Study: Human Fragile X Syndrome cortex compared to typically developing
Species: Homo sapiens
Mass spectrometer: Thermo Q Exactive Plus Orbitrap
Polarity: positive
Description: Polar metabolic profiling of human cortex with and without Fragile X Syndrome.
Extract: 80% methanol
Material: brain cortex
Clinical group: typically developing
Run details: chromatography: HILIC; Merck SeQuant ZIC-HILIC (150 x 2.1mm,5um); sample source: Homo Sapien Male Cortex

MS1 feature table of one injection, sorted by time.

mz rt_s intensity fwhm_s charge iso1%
127.087 650 4.8e4 10 - -
156.150 650 4.3e4 15 - -
166.046 650 4.3e4 12 - -
203.223 651 4.0e5 32 1 14
259.092 651 3.1e5 19 - -
676.741 651 1.7e5 15 - -
676.605 651 1.3e5 15 - -
708.730 651 1.1e5 15 - -
158.165 651 1.0e5 83 - -
324.217 651 1.0e5 144 - -
150.027 651 1.0e5 84 - -
132.089 651 8.2e4 87 - -
220.925 651 6.3e4 20 - -
676.787 651 6.1e4 15 - -
146.165 653 3.6e5 38 - -
708.823 653 2.1e5 13 - -
744.114 653 2.1e5 12 - -
708.872 653 1.8e5 15 - -
203.007 653 1.6e5 133 - -
676.560 653 1.3e5 10 - -
301.043 653 8.3e4 16 - -
299.085 653 8.0e4 15 - -
243.186 653 7.6e4 39 - -
264.091 653 6.7e4 18 - -
131.162 653 6.3e4 63 - -
285.069 654 2.4e5 16 - -
744.216 654 1.3e5 22 - -
375.223 654 6.7e4 12 - -
164.930 654 6.6e4 18 - -
137.107 654 5.1e4 41 - -
708.920 656 1.8e5 18 - -
676.650 656 1.4e5 10 - -
744.315 656 1.3e5 19 - -
744.415 656 1.3e5 9 - -
369.224 656 7.5e4 15 - -
74.098 656 5.9e4 19 - -
142.086 656 5.4e4 50 - -
241.180 656 5.1e4 60 - -
86.006 656 4.7e4 10 - -
179.991 657 6.0e4 48 - -
